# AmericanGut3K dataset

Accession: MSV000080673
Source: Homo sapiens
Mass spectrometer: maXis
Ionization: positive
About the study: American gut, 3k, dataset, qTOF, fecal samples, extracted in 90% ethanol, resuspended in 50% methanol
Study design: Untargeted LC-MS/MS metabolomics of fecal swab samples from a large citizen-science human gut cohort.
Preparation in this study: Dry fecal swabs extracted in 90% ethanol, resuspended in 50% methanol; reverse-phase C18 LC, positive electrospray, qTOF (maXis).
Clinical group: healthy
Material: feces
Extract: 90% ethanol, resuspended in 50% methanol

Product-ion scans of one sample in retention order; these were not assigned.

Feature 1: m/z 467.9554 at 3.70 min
| m/z | rel. int. |
|---|---|
| 80.0541 | 352 |
| 89.0578 | 749 |
| 102.0668 | 196 |
| 133.0850 | 999 |
| 144.0776 | 416 |
| 146.0919 | 326 |
| 155.0983 | 308 |
| 166.0882 | 164 |
| 177.1100 | 557 |
| 199.1243 | 250 |
| 215.1276 | 643 |
| 221.1375 | 426 |
| 254.1402 | 151 |
| 435.2595 | 177 |

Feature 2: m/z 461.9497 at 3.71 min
| m/z | rel. int. |
|---|---|
| 80.0529 | 267 |
| 87.0427 | 184 |
| 89.0584 | 796 |
| 102.0675 | 348 |
| 111.0722 | 83 |
| 124.0785 | 199 |
| 131.0719 | 74 |
| 133.0847 | 999 |
| 146.0940 | 340 |
| 155.0991 | 232 |
| 164.1030 | 82 |
| 168.1091 | 86 |
| 177.1145 | 414 |
| 232.1344 | 74 |

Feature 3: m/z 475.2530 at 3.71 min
| m/z | rel. int. |
|---|---|
| 80.0539 | 277 |
| 87.0421 | 234 |
| 89.0587 | 819 |
| 102.0637 | 91 |
| 124.0803 | 157 |
| 125.0866 | 98 |
| 133.0842 | 786 |
| 146.0933 | 102 |
| 155.0996 | 185 |
| 177.1092 | 412 |
| 188.1030 | 109 |
| 199.1239 | 242 |
| 221.1401 | 198 |
| 475.2484 | 999 |

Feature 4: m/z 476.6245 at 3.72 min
| m/z | rel. int. |
|---|---|
| 80.0539 | 231 |
| 87.0414 | 223 |
| 89.0590 | 941 |
| 102.0665 | 189 |
| 124.0810 | 416 |
| 133.0845 | 999 |
| 146.0953 | 215 |
| 155.0983 | 218 |
| 166.0892 | 141 |
| 168.1054 | 125 |
| 177.1110 | 593 |
| 199.1238 | 235 |
| 210.1203 | 92 |
| 221.1368 | 241 |

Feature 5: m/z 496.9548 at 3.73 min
| m/z | rel. int. |
|---|---|
| 89.0579 | 656 |
| 102.0639 | 182 |
| 133.0843 | 999 |
| 144.0763 | 319 |
| 166.0909 | 419 |
| 177.1136 | 371 |
| 188.1020 | 215 |
| 199.1291 | 139 |
| 210.1162 | 341 |
| 215.1295 | 380 |
| 221.1345 | 219 |
| 232.1289 | 180 |
| 254.1406 | 143 |
| 276.1541 | 158 |

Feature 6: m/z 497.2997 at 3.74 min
| m/z | rel. int. |
|---|---|
| 80.0533 | 156 |
| 89.0579 | 999 |
| 102.0653 | 181 |
| 124.0777 | 141 |
| 133.0844 | 697 |
| 144.0768 | 152 |
| 155.0961 | 209 |
| 166.0875 | 227 |
| 177.1106 | 654 |
| 210.1152 | 119 |
| 215.1256 | 227 |
| 216.1314 | 122 |
| 221.1380 | 233 |
| 479.2802 | 163 |

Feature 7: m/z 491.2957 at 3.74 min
| m/z | rel. int. |
|---|---|
| 80.0539 | 273 |
| 87.0437 | 234 |
| 89.0579 | 920 |
| 102.0666 | 336 |
| 124.0802 | 538 |
| 131.0678 | 161 |
| 133.0841 | 999 |
| 144.0782 | 196 |
| 146.0925 | 286 |
| 155.0970 | 204 |
| 177.1108 | 587 |
| 221.1364 | 265 |
| 243.1518 | 196 |
| 489.2296 | 632 |

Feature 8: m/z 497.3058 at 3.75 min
| m/z | rel. int. |
|---|---|
| 80.0542 | 156 |
| 87.0418 | 221 |
| 89.0585 | 634 |
| 102.0657 | 279 |
| 133.0847 | 999 |
| 144.0774 | 269 |
| 155.0980 | 246 |
| 166.0899 | 303 |
| 177.1107 | 520 |
| 188.1027 | 159 |
| 210.1126 | 211 |
| 215.1267 | 493 |
| 221.1366 | 333 |
| 479.2857 | 159 |

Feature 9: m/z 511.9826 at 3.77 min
| m/z | rel. int. |
|---|---|
| 80.0528 | 237 |
| 89.0583 | 999 |
| 133.0837 | 918 |
| 144.0745 | 172 |
| 155.0975 | 393 |
| 166.0900 | 235 |
| 177.1110 | 846 |
| 188.1023 | 382 |
| 199.1210 | 155 |
| 210.1147 | 163 |
| 215.1277 | 584 |
| 221.1379 | 317 |
| 479.2827 | 260 |
| 497.2861 | 244 |

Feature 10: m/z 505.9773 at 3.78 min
| m/z | rel. int. |
|---|---|
| 80.0529 | 170 |
| 87.0433 | 83 |
| 89.0582 | 646 |
| 102.0672 | 209 |
| 124.0784 | 196 |
| 131.0702 | 64 |
| 133.0849 | 999 |
| 144.0768 | 92 |
| 146.0925 | 187 |
| 155.0968 | 189 |
| 177.1120 | 509 |
| 199.1252 | 194 |
| 221.1364 | 317 |
| 243.1498 | 82 |

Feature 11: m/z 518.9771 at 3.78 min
| m/z | rel. int. |
|---|---|
| 80.0535 | 240 |
| 87.0434 | 133 |
| 89.0582 | 899 |
| 102.0671 | 210 |
| 124.0795 | 385 |
| 131.0692 | 120 |
| 133.0844 | 999 |
| 144.0762 | 137 |
| 155.0987 | 307 |
| 168.1059 | 124 |
| 177.1124 | 659 |
| 199.0966 | 108 |
| 199.1302 | 125 |
| 221.1384 | 430 |

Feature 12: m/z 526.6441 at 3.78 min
| m/z | rel. int. |
|---|---|
| 80.0535 | 153 |
| 89.0582 | 807 |
| 124.0795 | 125 |
| 131.0679 | 110 |
| 133.0854 | 999 |
| 166.0901 | 248 |
| 177.1106 | 519 |
| 179.1033 | 98 |
| 188.1032 | 140 |
| 199.1262 | 296 |
| 215.1300 | 222 |
| 221.1408 | 118 |
| 351.2110 | 94 |
| 518.9777 | 110 |

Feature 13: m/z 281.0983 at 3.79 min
| m/z | rel. int. |
|---|---|
| 105.0315 | 75 |
| 107.0532 | 140 |
| 123.0786 | 78 |
| 191.0851 | 81 |
| 195.0600 | 165 |
| 200.1324 | 97 |
| 207.1345 | 91 |
| 221.0269 | 78 |
| 221.0829 | 71 |
| 223.1257 | 62 |
| 226.1631 | 123 |
| 248.0235 | 91 |
| 256.1270 | 97 |
| 281.0957 | 999 |

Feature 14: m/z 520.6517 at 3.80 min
| m/z | rel. int. |
|---|---|
| 80.0548 | 95 |
| 87.0449 | 130 |
| 89.0583 | 379 |
| 102.0671 | 265 |
| 124.0783 | 124 |
| 133.0850 | 999 |
| 134.0875 | 91 |
| 146.0939 | 82 |
| 155.0981 | 140 |
| 168.1046 | 130 |
| 177.1116 | 342 |
| 199.1252 | 76 |
| 221.1366 | 243 |
| 283.1765 | 79 |

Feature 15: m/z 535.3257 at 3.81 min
| m/z | rel. int. |
|---|---|
| 80.0529 | 184 |
| 87.0434 | 206 |
| 89.0585 | 999 |
| 102.0663 | 285 |
| 124.0808 | 199 |
| 131.0688 | 108 |
| 133.0848 | 842 |
| 146.0927 | 150 |
| 155.0984 | 317 |
| 177.1096 | 593 |
| 199.1241 | 230 |
| 221.1364 | 232 |
| 265.1632 | 153 |
| 533.2538 | 208 |

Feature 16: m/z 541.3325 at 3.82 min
| m/z | rel. int. |
|---|---|
| 80.0527 | 143 |
| 87.0427 | 154 |
| 89.0583 | 721 |
| 102.0671 | 108 |
| 133.0843 | 999 |
| 146.0909 | 220 |
| 166.0880 | 170 |
| 177.1108 | 294 |
| 188.1059 | 106 |
| 215.1275 | 403 |
| 221.1380 | 312 |
| 232.1272 | 154 |
| 265.1642 | 194 |
| 276.1594 | 112 |

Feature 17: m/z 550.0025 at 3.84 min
| m/z | rel. int. |
|---|---|
| 87.0428 | 149 |
| 89.0586 | 690 |
| 102.0669 | 121 |
| 124.0783 | 241 |
| 133.0847 | 999 |
| 144.0768 | 180 |
| 146.0938 | 122 |
| 155.0985 | 280 |
| 168.1093 | 85 |
| 177.1107 | 563 |
| 199.1239 | 96 |
| 221.1374 | 86 |
| 243.1514 | 110 |
| 265.1557 | 141 |

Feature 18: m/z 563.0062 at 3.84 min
| m/z | rel. int. |
|---|---|
| 89.0574 | 633 |
| 102.0670 | 265 |
| 124.0775 | 170 |
| 133.0853 | 999 |
| 155.0995 | 128 |
| 177.1128 | 582 |
| 178.1205 | 113 |
| 188.1033 | 343 |
| 197.1060 | 113 |
| 199.1251 | 172 |
| 210.1151 | 182 |
| 232.1280 | 157 |
| 243.1578 | 152 |
| 254.1418 | 113 |

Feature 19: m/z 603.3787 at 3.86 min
| m/z | rel. int. |
|---|---|
| 89.0599 | 103 |
| 125.0956 | 75 |
| 133.0893 | 67 |
| 197.1208 | 85 |
| 215.1270 | 999 |
| 216.1290 | 153 |
| 259.1522 | 113 |
| 303.1826 | 164 |
| 347.2047 | 57 |
| 523.3153 | 68 |
| 567.3387 | 148 |
| 585.3490 | 258 |
| 586.3539 | 80 |
| 603.3766 | 269 |

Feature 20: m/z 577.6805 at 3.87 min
| m/z | rel. int. |
|---|---|
| 87.0418 | 138 |
| 89.0581 | 676 |
| 102.0665 | 260 |
| 111.0739 | 139 |
| 124.0772 | 214 |
| 133.0852 | 999 |
| 146.0904 | 120 |
| 155.0983 | 324 |
| 177.1107 | 695 |
| 199.1245 | 364 |
| 221.1388 | 373 |
| 232.1255 | 156 |
| 243.1502 | 155 |
| 283.1710 | 117 |

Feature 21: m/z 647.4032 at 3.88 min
| m/z | rel. int. |
|---|---|
| 87.0414 | 42 |
| 89.0572 | 86 |
| 133.0845 | 113 |
| 177.1112 | 48 |
| 215.1267 | 999 |
| 216.1321 | 83 |
| 259.1519 | 161 |
| 285.1677 | 39 |
| 303.1775 | 75 |
| 304.1842 | 71 |
| 611.3667 | 114 |
| 629.3791 | 124 |
| 630.3836 | 49 |
| 647.4049 | 262 |

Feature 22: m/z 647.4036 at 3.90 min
| m/z | rel. int. |
|---|---|
| 89.0599 | 137 |
| 133.0832 | 108 |
| 197.1159 | 109 |
| 215.1272 | 999 |
| 216.1294 | 140 |
| 259.1521 | 212 |
| 303.1845 | 80 |
| 347.2048 | 113 |
| 479.2862 | 76 |
| 611.3632 | 100 |
| 612.3682 | 70 |
| 629.3752 | 170 |
| 644.0182 | 74 |
| 647.4081 | 170 |

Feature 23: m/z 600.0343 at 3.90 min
| m/z | rel. int. |
|---|---|
| 80.0528 | 288 |
| 89.0586 | 999 |
| 133.0843 | 863 |
| 144.0744 | 157 |
| 146.0949 | 233 |
| 166.0893 | 170 |
| 177.1110 | 524 |
| 188.0995 | 212 |
| 215.1283 | 230 |
| 243.1465 | 185 |
| 244.1726 | 179 |
| 265.1704 | 176 |
| 598.0300 | 182 |
| 600.0258 | 176 |

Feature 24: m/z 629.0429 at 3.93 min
| m/z | rel. int. |
|---|---|
| 80.0549 | 280 |
| 87.0423 | 187 |
| 89.0572 | 806 |
| 102.0686 | 226 |
| 133.0835 | 999 |
| 144.0755 | 387 |
| 146.0898 | 210 |
| 155.0959 | 496 |
| 166.0872 | 219 |
| 177.1123 | 448 |
| 215.1280 | 416 |
| 243.1505 | 193 |
| 287.1702 | 464 |
| 307.1880 | 200 |

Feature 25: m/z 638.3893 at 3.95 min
| m/z | rel. int. |
|---|---|
| 79.0551 | 161 |
| 80.0555 | 218 |
| 89.0584 | 999 |
| 102.0662 | 355 |
| 124.0816 | 168 |
| 133.0851 | 939 |
| 146.0934 | 151 |
| 155.0833 | 154 |
| 177.1109 | 647 |
| 199.1239 | 198 |
| 210.1102 | 184 |
| 221.1387 | 235 |
| 298.1731 | 228 |
| 309.1856 | 161 |

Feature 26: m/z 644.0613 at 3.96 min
| m/z | rel. int. |
|---|---|
| 87.0424 | 230 |
| 89.0586 | 999 |
| 102.0630 | 159 |
| 133.0878 | 276 |
| 134.9239 | 143 |
| 166.0876 | 120 |
| 177.1128 | 493 |
| 221.1373 | 298 |
| 241.1535 | 159 |
| 243.1518 | 246 |
| 250.1271 | 120 |
| 253.1467 | 204 |
| 261.1352 | 289 |
| 263.1578 | 136 |

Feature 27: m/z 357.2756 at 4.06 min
| m/z | rel. int. |
|---|---|
| 105.0681 | 166 |
| 121.0991 | 205 |
| 135.1151 | 273 |
| 144.1010 | 229 |
| 145.1010 | 249 |
| 147.1150 | 190 |
| 165.1234 | 156 |
| 175.1463 | 156 |
| 203.1430 | 175 |
| 215.1785 | 244 |
| 250.9924 | 171 |
| 321.2580 | 210 |
| 355.1675 | 205 |
| 357.2790 | 999 |

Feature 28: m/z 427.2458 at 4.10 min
| m/z | rel. int. |
|---|---|
| 135.0681 | 77 |
| 143.0310 | 70 |
| 145.1042 | 79 |
| 148.1135 | 68 |
| 177.0689 | 70 |
| 185.1336 | 77 |
| 231.0617 | 68 |
| 232.1799 | 79 |
| 305.1395 | 79 |
| 367.1722 | 100 |
| 425.1153 | 70 |
| 425.1749 | 122 |
| 425.2278 | 100 |
| 427.2435 | 999 |

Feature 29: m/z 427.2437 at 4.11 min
| m/z | rel. int. |
|---|---|
| 95.0486 | 115 |
| 145.0469 | 92 |
| 196.1166 | 99 |
| 245.9049 | 112 |
| 291.1104 | 108 |
| 323.1534 | 105 |
| 340.1120 | 95 |
| 353.2375 | 118 |
| 358.8940 | 89 |
| 367.1692 | 168 |
| 377.0938 | 85 |
| 417.2419 | 112 |
| 425.2085 | 112 |
| 427.2401 | 999 |

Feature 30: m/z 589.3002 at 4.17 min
| m/z | rel. int. |
|---|---|
| 80.0533 | 109 |
| 102.0665 | 116 |
| 133.0826 | 116 |
| 333.1848 | 130 |
| 346.1903 | 430 |
| 348.2056 | 267 |
| 392.1967 | 109 |
| 406.2112 | 406 |
| 421.2343 | 111 |
| 432.2054 | 104 |
| 464.2176 | 631 |
| 465.2255 | 324 |
| 466.2260 | 302 |
| 589.3083 | 999 |

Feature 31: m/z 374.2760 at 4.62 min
| m/z | rel. int. |
|---|---|
| 121.0981 | 52 |
| 133.0999 | 52 |
| 145.0990 | 87 |
| 161.1292 | 90 |
| 197.1312 | 60 |
| 199.1461 | 72 |
| 213.1640 | 64 |
| 239.1747 | 132 |
| 245.1534 | 231 |
| 254.2044 | 83 |
| 337.2537 | 87 |
| 355.2627 | 999 |
| 356.2628 | 238 |
| 374.2781 | 94 |

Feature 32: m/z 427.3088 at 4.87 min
| m/z | rel. int. |
|---|---|
| 171.1369 | 999 |
| 172.1403 | 98 |
| 409.2789 | 134 |
| 410.2824 | 41 |

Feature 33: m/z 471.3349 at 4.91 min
| m/z | rel. int. |
|---|---|
| 133.0850 | 36 |
| 171.1369 | 999 |
| 172.1398 | 124 |
| 453.3041 | 166 |
| 454.3097 | 47 |
| 471.3381 | 41 |

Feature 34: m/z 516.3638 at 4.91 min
| m/z | rel. int. |
|---|---|
| 89.0584 | 42 |
| 133.0848 | 46 |
| 171.1372 | 999 |
| 172.1405 | 98 |
| 497.3315 | 173 |
| 498.3364 | 46 |
| 514.3588 | 217 |

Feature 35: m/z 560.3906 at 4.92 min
| m/z | rel. int. |
|---|---|
| 89.0585 | 42 |
| 133.0846 | 53 |
| 171.1369 | 999 |
| 172.1402 | 114 |
| 541.3584 | 232 |
| 542.3625 | 60 |
| 558.3845 | 509 |

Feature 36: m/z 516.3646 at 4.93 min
| m/z | rel. int. |
|---|---|
| 89.0583 | 37 |
| 133.0847 | 43 |
| 171.1369 | 999 |
| 172.1405 | 128 |
| 497.3324 | 165 |
| 498.3347 | 38 |
| 514.3586 | 225 |

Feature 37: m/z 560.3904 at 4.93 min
| m/z | rel. int. |
|---|---|
| 89.0582 | 50 |
| 133.0851 | 54 |
| 171.1369 | 999 |
| 172.1405 | 115 |
| 541.3582 | 257 |
| 542.3622 | 70 |
| 558.3849 | 548 |
| 560.3921 | 36 |

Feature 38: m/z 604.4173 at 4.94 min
| m/z | rel. int. |
|---|---|
| 89.0590 | 63 |
| 133.0845 | 63 |
| 171.1370 | 999 |
| 172.1399 | 116 |
| 585.3849 | 158 |
| 586.3871 | 39 |
| 602.4108 | 470 |

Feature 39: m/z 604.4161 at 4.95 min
| m/z | rel. int. |
|---|---|
| 89.0583 | 50 |
| 133.0851 | 50 |
| 171.1370 | 999 |
| 172.1404 | 120 |
| 585.3848 | 149 |
| 586.3879 | 45 |
| 602.4112 | 469 |
| 604.4166 | 33 |

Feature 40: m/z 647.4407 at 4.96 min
| m/z | rel. int. |
|---|---|
| 89.0581 | 61 |
| 133.0848 | 75 |
| 171.1370 | 999 |
| 172.1403 | 117 |
| 629.4112 | 108 |
| 630.4156 | 38 |
| 647.4406 | 186 |

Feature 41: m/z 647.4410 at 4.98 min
| m/z | rel. int. |
|---|---|
| 89.0586 | 68 |
| 133.0846 | 80 |
| 171.1370 | 999 |
| 172.1396 | 97 |
| 629.4108 | 101 |
| 647.4414 | 151 |

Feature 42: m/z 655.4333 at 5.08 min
| m/z | rel. int. |
|---|---|
| 98.9821 | 151 |
| 145.1009 | 78 |
| 147.1189 | 149 |
| 199.1476 | 71 |
| 325.2530 | 440 |
| 326.2562 | 157 |
| 335.2320 | 71 |
| 343.1293 | 93 |
| 353.2474 | 110 |
| 371.2582 | 999 |
| 372.2602 | 240 |
| 389.2672 | 522 |
| 390.2695 | 166 |
| 655.4376 | 267 |

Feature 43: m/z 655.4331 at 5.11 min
| m/z | rel. int. |
|---|---|
| 98.9824 | 143 |
| 147.1135 | 100 |
| 267.1736 | 63 |
| 307.2412 | 74 |
| 325.2524 | 350 |
| 326.2494 | 71 |
| 335.2379 | 100 |
| 353.2487 | 182 |
| 371.2568 | 999 |
| 372.2650 | 201 |
| 389.2684 | 545 |
| 390.2765 | 118 |
| 653.2773 | 58 |
| 655.4336 | 228 |

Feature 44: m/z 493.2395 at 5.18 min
| m/z | rel. int. |
|---|---|
| 119.0825 | 121 |
| 133.0983 | 149 |
| 173.1293 | 140 |
| 313.1788 | 177 |
| 369.1232 | 132 |
| 373.2035 | 138 |
| 374.2021 | 146 |
| 415.2591 | 140 |
| 427.1433 | 112 |
| 433.2161 | 309 |
| 444.1451 | 168 |
| 445.1351 | 149 |
| 446.1505 | 177 |
| 493.2451 | 999 |

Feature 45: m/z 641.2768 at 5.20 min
| m/z | rel. int. |
|---|---|
| 145.1061 | 118 |
| 173.1292 | 118 |
| 199.1501 | 572 |
| 259.1810 | 133 |
| 313.2737 | 251 |
| 323.2511 | 140 |
| 399.2174 | 106 |
| 520.2555 | 106 |
| 521.2342 | 265 |
| 581.2593 | 181 |
| 621.3112 | 104 |
| 638.2928 | 111 |
| 639.2994 | 379 |
| 641.2756 | 999 |

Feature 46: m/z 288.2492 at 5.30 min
| m/z | rel. int. |
|---|---|
| 106.0852 | 197 |
| 110.0659 | 55 |
| 135.0440 | 62 |
| 170.1098 | 62 |
| 184.2043 | 142 |
| 189.0066 | 70 |
| 226.2144 | 999 |
| 226.2486 | 87 |
| 227.2203 | 95 |
| 242.2473 | 60 |
| 246.2369 | 55 |

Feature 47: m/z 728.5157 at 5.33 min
| m/z | rel. int. |
|---|---|
| 133.0831 | 71 |
| 219.1716 | 43 |
| 279.2266 | 51 |
| 323.2601 | 106 |
| 324.2506 | 49 |
| 357.2815 | 44 |
| 415.2388 | 54 |
| 415.2798 | 999 |
| 416.2782 | 230 |
| 433.2913 | 79 |
| 434.3059 | 74 |
| 703.3032 | 57 |
| 725.3380 | 125 |
| 728.5208 | 77 |

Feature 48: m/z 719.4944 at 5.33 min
| m/z | rel. int. |
|---|---|
| 133.0988 | 57 |
| 171.1375 | 92 |
| 201.1585 | 51 |
| 221.1514 | 57 |
| 261.1893 | 81 |
| 337.2519 | 79 |
| 339.2745 | 88 |
| 356.2674 | 50 |
| 357.2791 | 999 |
| 358.2845 | 337 |
| 359.2789 | 54 |
| 375.2894 | 76 |
| 410.3263 | 90 |
| 663.2999 | 50 |

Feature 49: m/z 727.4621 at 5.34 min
| m/z | rel. int. |
|---|---|
| 177.1073 | 57 |
| 225.1640 | 71 |
| 323.2601 | 50 |
| 357.2769 | 67 |
| 358.2849 | 61 |
| 413.2632 | 64 |
| 414.2643 | 53 |
| 415.2819 | 999 |
| 416.2868 | 337 |
| 433.2955 | 131 |
| 434.2953 | 52 |
| 665.3074 | 55 |
| 724.3324 | 103 |
| 725.3383 | 166 |

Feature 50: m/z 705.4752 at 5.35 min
| m/z | rel. int. |
|---|---|
| 203.1774 | 49 |
| 215.1789 | 70 |
| 247.1685 | 64 |
| 319.2351 | 49 |
| 337.2535 | 172 |
| 339.2665 | 77 |
| 355.2625 | 449 |
| 356.2617 | 104 |
| 357.2782 | 999 |
| 358.2811 | 335 |
| 359.2807 | 65 |
| 371.1597 | 49 |
| 373.2701 | 210 |
| 375.2868 | 94 |

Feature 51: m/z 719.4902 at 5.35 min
| m/z | rel. int. |
|---|---|
| 133.1000 | 124 |
| 163.1468 | 71 |
| 171.1375 | 146 |
| 337.2501 | 225 |
| 339.2636 | 95 |
| 355.2614 | 321 |
| 356.2682 | 75 |
| 357.2772 | 999 |
| 358.2824 | 260 |
| 373.2738 | 315 |
| 374.2743 | 100 |
| 375.2875 | 140 |
| 408.3072 | 129 |
| 410.3337 | 82 |

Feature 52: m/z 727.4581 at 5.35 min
| m/z | rel. int. |
|---|---|
| 117.0680 | 66 |
| 357.1485 | 83 |
| 357.2713 | 69 |
| 413.2662 | 999 |
| 414.2708 | 200 |
| 415.2807 | 697 |
| 416.2872 | 333 |
| 665.3070 | 129 |
| 667.3133 | 84 |
| 723.4335 | 89 |
| 724.3434 | 64 |
| 724.4122 | 172 |
| 725.3411 | 109 |
| 725.4333 | 123 |

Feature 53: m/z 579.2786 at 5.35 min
| m/z | rel. int. |
|---|---|
| 124.0769 | 132 |
| 133.0880 | 252 |
| 135.1134 | 151 |
| 243.1287 | 126 |
| 261.1779 | 172 |
| 401.2423 | 123 |
| 457.2729 | 132 |
| 459.2448 | 191 |
| 499.2800 | 132 |
| 519.2565 | 280 |
| 520.2607 | 280 |
| 521.2452 | 154 |
| 576.3672 | 200 |
| 579.2816 | 999 |

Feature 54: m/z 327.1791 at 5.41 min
| m/z | rel. int. |
|---|---|
| 91.0516 | 166 |
| 97.1034 | 82 |
| 110.0521 | 82 |
| 159.0053 | 71 |
| 171.0113 | 79 |
| 175.1442 | 79 |
| 234.1516 | 100 |
| 267.2128 | 142 |
| 283.2143 | 92 |
| 289.1583 | 92 |
| 305.1654 | 84 |
| 325.0992 | 92 |
| 325.1993 | 90 |
| 327.1771 | 999 |

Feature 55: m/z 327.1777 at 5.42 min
| m/z | rel. int. |
|---|---|
| 87.0434 | 39 |
| 91.0513 | 37 |
| 135.1120 | 51 |
| 137.1320 | 51 |
| 149.1317 | 45 |
| 173.0937 | 51 |
| 189.1604 | 48 |
| 257.1114 | 51 |
| 267.1646 | 43 |
| 269.1270 | 46 |
| 285.2035 | 43 |
| 325.1618 | 42 |
| 325.2088 | 76 |
| 327.1761 | 999 |

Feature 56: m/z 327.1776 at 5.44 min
| m/z | rel. int. |
|---|---|
| 91.0508 | 110 |
| 93.0673 | 101 |
| 98.9825 | 70 |
| 109.1098 | 87 |
| 113.0943 | 59 |
| 121.1080 | 97 |
| 160.1227 | 97 |
| 206.1052 | 63 |
| 207.1760 | 80 |
| 247.0917 | 57 |
| 309.2632 | 65 |
| 325.1674 | 131 |
| 325.2273 | 93 |
| 327.1768 | 999 |

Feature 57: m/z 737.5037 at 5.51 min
| m/z | rel. int. |
|---|---|
| 176.1343 | 21 |
| 181.1243 | 19 |
| 211.0462 | 17 |
| 233.1716 | 18 |
| 255.2280 | 17 |
| 283.1329 | 18 |
| 297.1851 | 41 |
| 356.7935 | 22 |
| 379.1797 | 34 |
| 574.0104 | 18 |
| 659.3625 | 21 |
| 679.3011 | 47 |
| 734.4849 | 39 |
| 737.5062 | 999 |

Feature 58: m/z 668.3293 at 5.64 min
| m/z | rel. int. |
|---|---|
| 103.0370 | 224 |
| 145.1007 | 250 |
| 177.1120 | 240 |
| 185.1302 | 214 |
| 199.1688 | 743 |
| 227.1940 | 221 |
| 345.2073 | 464 |
| 346.2092 | 315 |
| 549.2715 | 337 |
| 607.3076 | 535 |
| 609.2943 | 681 |
| 665.3569 | 214 |
| 665.4017 | 227 |
| 668.3369 | 999 |

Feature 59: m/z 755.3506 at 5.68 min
| m/z | rel. int. |
|---|---|
| 143.0883 | 146 |
| 185.1278 | 134 |
| 385.1778 | 141 |
| 439.2233 | 176 |
| 515.2573 | 158 |
| 636.3143 | 160 |
| 694.3406 | 134 |
| 695.3205 | 480 |
| 751.3535 | 137 |
| 751.3890 | 169 |
| 752.3768 | 153 |
| 752.4643 | 137 |
| 753.3704 | 679 |
| 755.3447 | 999 |

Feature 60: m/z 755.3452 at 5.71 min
| m/z | rel. int. |
|---|---|
| 133.0832 | 99 |
| 385.1800 | 101 |
| 395.2203 | 103 |
| 575.2856 | 179 |
| 633.3257 | 118 |
| 635.3062 | 124 |
| 693.3459 | 267 |
| 694.3387 | 126 |
| 695.3296 | 381 |
| 696.3295 | 252 |
| 752.4692 | 116 |
| 753.3671 | 896 |
| 753.4180 | 229 |
| 755.3513 | 999 |
